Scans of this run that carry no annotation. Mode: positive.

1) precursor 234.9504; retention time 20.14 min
150.908(10)
165.005(8)
170.962(8)
173.900(8)
173.932(11)
176.933(11)
180.922(12)
186.928(14)
189.967(9)
191.940(14)
193.951(14)
194.907(9)
194.958(9)
198.932(55)
200.948(27)
209.958(9)
213.934(11)
216.942(62)
217.947(9)
222.070(9)
232.957(10)
234.952(100)

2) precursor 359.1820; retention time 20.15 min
164.931(25)
232.946(25)
234.934(25)
251.912(24)
260.922(25)
262.920(49)
271.918(36)
272.921(30)
274.854(26)
286.861(26)
290.899(68)
291.883(27)
292.883(29)
296.234(42)
301.903(25)
306.886(38)
310.363(27)
333.087(36)
338.149(26)
338.905(43)
340.871(25)
359.186(100)

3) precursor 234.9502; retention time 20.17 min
130.939(9)
143.870(9)
150.964(17)
158.926(25)
165.944(10)
168.925(14)
176.937(15)
191.943(15)
193.949(15)
198.933(82)
200.951(15)
201.946(9)
211.948(13)
214.921(19)
214.953(13)
216.942(39)
217.941(11)
218.945(14)
221.937(13)
222.937(14)
232.928(16)
234.954(100)

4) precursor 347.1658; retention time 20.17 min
204.924(6)
213.938(6)
233.911(6)
254.192(6)
260.936(6)
263.922(6)
271.158(6)
275.213(7)
288.885(7)
291.887(9)
293.002(6)
297.886(8)
306.243(7)
309.236(6)
310.887(11)
311.243(6)
311.875(6)
320.905(7)
325.001(7)
338.899(6)
344.659(6)
347.167(100)

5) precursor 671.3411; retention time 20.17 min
227.077(6)
341.829(7)
378.658(6)
398.853(6)
528.724(6)
536.156(6)
553.928(6)
574.789(7)
578.859(5)
582.086(6)
585.761(7)
589.154(9)
594.741(6)
613.340(9)
614.344(7)
615.336(6)
654.321(6)
671.346(100)

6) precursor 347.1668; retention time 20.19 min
196.091(4)
214.916(3)
221.930(3)
226.012(3)
242.930(4)
260.919(5)
269.929(6)
272.884(4)
278.928(4)
286.890(3)
290.908(5)
299.903(5)
302.880(4)
320.883(5)
322.958(4)
323.190(4)
323.899(4)
325.925(3)
327.900(4)
329.879(6)
345.162(5)
347.169(100)

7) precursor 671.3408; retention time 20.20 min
403.241(3)
450.338(3)
457.821(2)
473.851(3)
487.094(3)
504.523(3)
533.871(3)
554.088(3)
602.685(3)
613.284(2)
613.336(5)
614.331(2)
615.355(2)
646.755(2)
671.348(100)

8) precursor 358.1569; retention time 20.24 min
150.071(12)
253.905(15)
260.904(9)
268.921(10)
269.910(10)
271.928(18)
272.883(12)
294.224(16)
294.869(9)
297.900(17)
299.894(10)
300.897(11)
312.880(25)
320.878(10)
329.884(12)
334.233(9)
338.893(12)
342.891(11)
355.150(18)
355.652(17)
356.149(22)
358.162(100)

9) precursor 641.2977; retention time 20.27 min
325.111(8)
383.400(7)
410.847(10)
428.849(11)
429.854(7)
431.353(7)
446.867(14)
447.868(9)
464.885(10)
466.504(7)
469.807(7)
482.884(9)
522.770(9)
535.672(7)
540.912(7)
581.284(7)
583.298(9)
584.278(9)
585.772(7)
599.404(7)
614.775(7)
641.297(100)

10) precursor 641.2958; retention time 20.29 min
120.077(4)
129.103(3)
377.360(3)
420.432(3)
428.849(6)
446.867(5)
448.770(3)
464.883(6)
470.813(4)
484.894(4)
489.999(3)
539.278(4)
541.126(3)
542.755(3)
550.205(3)
553.072(3)
569.449(3)
571.776(3)
583.296(13)
584.295(4)
585.303(3)
641.300(100)

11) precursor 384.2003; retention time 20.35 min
118.042(9)
120.079(10)
156.103(13)
253.903(10)
261.055(9)
273.878(12)
281.887(11)
292.870(10)
296.873(9)
299.902(10)
310.882(13)
318.902(14)
329.874(11)
331.969(9)
335.867(17)
336.866(11)
344.366(14)
348.109(13)
351.124(19)
359.873(13)
382.102(19)
384.202(100)

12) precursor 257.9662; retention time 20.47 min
124.976(9)
142.989(9)
158.932(15)
159.067(13)
180.917(10)
191.948(8)
194.906(10)
198.930(38)
200.109(7)
200.956(7)
208.927(10)
212.917(10)
214.921(14)
216.940(40)
217.941(9)
218.941(8)
232.929(8)
234.951(100)
235.954(25)
236.956(12)
250.946(12)
252.963(17)

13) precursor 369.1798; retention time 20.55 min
146.047(5)
212.926(5)
215.885(6)
223.935(7)
243.874(6)
284.864(9)
288.897(6)
297.895(5)
298.895(6)
302.874(6)
306.909(8)
311.871(7)
316.877(8)
318.868(13)
319.877(6)
320.887(7)
331.916(7)
336.878(19)
346.865(6)
354.887(20)
366.684(5)
369.182(100)

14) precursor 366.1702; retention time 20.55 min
149.046(33)
159.044(32)
196.088(33)
240.112(31)
252.110(29)
263.890(31)
269.902(32)
275.851(32)
276.852(48)
280.932(48)
300.171(32)
300.879(42)
302.076(38)
305.864(61)
315.862(40)
322.889(34)
327.000(33)
335.831(39)
339.408(30)
341.885(37)
346.901(64)
366.172(100)

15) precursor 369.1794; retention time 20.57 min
175.060(4)
223.854(4)
252.865(5)
292.716(4)
293.908(4)
297.901(6)
298.201(4)
302.888(4)
310.279(5)
315.222(5)
316.210(4)
321.212(4)
326.865(4)
328.383(4)
336.873(7)
338.953(4)
339.353(4)
339.894(6)
344.378(4)
354.889(8)
366.671(9)
369.183(100)

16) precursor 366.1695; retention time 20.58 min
67.963(36)
193.947(39)
204.026(34)
211.963(33)
241.943(36)
271.155(37)
300.876(65)
305.197(38)
308.922(33)
322.275(65)
323.865(61)
325.872(47)
330.197(33)
330.898(33)
335.234(40)
338.763(40)
341.888(40)
344.212(34)
345.212(40)
346.894(60)
347.918(33)
366.170(100)

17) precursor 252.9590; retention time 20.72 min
140.917(17)
154.957(13)
158.931(11)
169.931(11)
172.969(12)
176.937(10)
185.903(10)
186.937(10)
198.933(67)
200.946(12)
212.922(10)
214.914(13)
216.940(59)
221.926(16)
230.932(29)
232.931(28)
234.951(100)
235.956(16)
236.943(19)
239.926(13)
239.947(10)
248.940(19)

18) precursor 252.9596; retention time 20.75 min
154.959(11)
158.930(18)
163.963(22)
167.913(11)
174.984(11)
194.908(26)
198.932(44)
200.924(11)
212.919(19)
214.920(14)
216.939(54)
217.933(11)
221.925(30)
230.931(11)
231.938(11)
232.935(23)
234.953(100)
235.955(17)
236.952(29)
239.933(13)
250.939(11)
252.961(26)

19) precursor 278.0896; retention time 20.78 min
85.023(7)
184.941(7)
195.915(10)
198.933(56)
199.934(7)
200.927(7)
212.922(8)
213.925(8)
216.941(60)
217.946(9)
218.942(10)
234.908(7)
234.953(100)
235.129(7)
235.950(10)
236.951(37)
239.937(12)
252.917(8)
252.965(25)
257.969(33)
259.961(9)
278.091(7)

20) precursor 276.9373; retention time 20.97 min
116.928(8)
134.939(7)
162.942(7)
180.951(7)
194.912(7)
198.008(6)
198.932(56)
199.932(9)
200.929(8)
216.940(50)
217.940(11)
230.930(7)
234.952(100)
235.951(11)
236.948(20)
241.943(6)
248.942(6)
252.962(9)
253.961(6)
257.967(20)
258.970(5)
269.908(5)

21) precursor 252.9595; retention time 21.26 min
140.920(17)
158.928(15)
176.898(13)
180.927(13)
185.908(14)
193.947(15)
198.933(50)
199.922(16)
203.935(14)
209.929(14)
216.942(91)
217.939(12)
218.937(11)
221.929(15)
230.927(24)
232.939(22)
234.951(100)
235.947(20)
236.948(25)
239.936(31)
248.937(29)
250.934(12)

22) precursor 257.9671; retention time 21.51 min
117.038(8)
134.942(15)
140.918(7)
144.049(8)
158.926(16)
172.973(8)
180.917(12)
198.932(43)
199.920(13)
214.923(14)
216.940(44)
218.922(8)
218.943(7)
230.932(12)
234.949(100)
235.949(20)
236.952(10)
239.969(10)
248.942(14)
249.010(11)
250.937(11)
252.952(45)

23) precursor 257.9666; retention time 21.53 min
133.977(14)
158.928(12)
194.910(11)
198.930(51)
199.926(9)
201.922(10)
212.916(12)
214.917(9)
214.964(12)
216.943(52)
230.921(14)
232.932(26)
233.926(11)
234.950(100)
235.953(12)
236.948(14)
242.948(11)
252.953(17)
253.947(10)
254.944(11)
254.969(10)
257.969(16)

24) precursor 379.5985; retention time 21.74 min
114.037(13)
143.081(100)
151.985(18)
160.042(41)
173.070(10)
201.059(17)
241.030(26)
259.077(12)
260.103(11)
274.067(14)
274.110(13)
287.086(11)
308.903(12)
314.850(10)
318.882(16)
329.873(13)
330.890(14)
333.094(22)
338.092(14)
368.903(10)
377.402(9)
377.893(11)

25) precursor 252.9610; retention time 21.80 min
120.956(11)
158.930(21)
174.987(11)
175.934(15)
194.915(13)
195.925(11)
198.930(64)
199.932(14)
200.931(13)
212.917(15)
213.923(11)
214.921(12)
216.940(48)
217.931(11)
218.939(19)
230.932(25)
231.915(10)
232.926(10)
234.950(100)
236.949(28)
239.936(19)
252.959(28)

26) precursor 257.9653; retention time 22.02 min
118.034(8)
125.978(8)
140.918(8)
158.928(9)
172.967(7)
178.933(10)
196.909(9)
198.931(36)
200.928(8)
211.933(9)
212.916(16)
214.947(10)
216.941(45)
217.950(9)
218.938(11)
234.954(100)
235.950(21)
236.948(12)
252.962(15)
253.949(7)
255.894(8)
257.965(14)

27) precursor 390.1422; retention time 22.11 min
110.978(18)
141.021(31)
153.088(16)
170.997(15)
187.008(28)
196.016(22)
199.021(100)
223.066(23)
263.051(17)
271.090(17)
275.069(49)
284.075(83)
293.081(70)
294.080(36)
300.903(16)
336.917(16)
346.899(19)
354.885(17)
359.877(17)
364.904(44)
368.870(16)
372.897(18)

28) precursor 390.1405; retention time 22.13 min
141.018(24)
151.076(22)
153.011(18)
170.997(27)
174.017(18)
179.111(24)
181.011(23)
193.126(25)
194.133(27)
195.135(17)
196.009(19)
199.021(100)
205.069(20)
214.985(17)
223.077(36)
261.940(23)
275.072(83)
284.072(37)
285.067(22)
293.077(60)
346.923(17)
354.880(19)

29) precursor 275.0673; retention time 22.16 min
110.977(16)
151.077(13)
180.941(17)
191.024(8)
198.929(52)
200.929(11)
214.074(10)
214.923(9)
216.941(52)
223.075(18)
232.080(8)
232.932(9)
234.951(100)
235.953(8)
236.946(8)
241.039(11)
252.960(25)
253.058(16)
253.962(11)
257.970(24)
262.061(23)
269.059(9)

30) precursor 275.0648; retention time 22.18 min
123.046(5)
142.997(5)
179.104(7)
180.950(10)
194.136(6)
198.931(48)
214.074(7)
216.943(35)
217.943(7)
218.936(6)
223.071(22)
228.137(6)
231.065(6)
234.952(100)
235.949(10)
236.946(12)
252.964(22)
253.059(10)
256.133(7)
257.140(7)
257.966(22)
262.065(7)

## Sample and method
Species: Homo sapiens
Mass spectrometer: maXis
Study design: Metabolomics of human cystic fibrosis lung tissue samples analysed by mass spectrometry.
Sample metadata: clinical group: cystic fibrosis; method: maXis instrument; material: lung tissue
Dataset: CysticFibrosis LungTissue
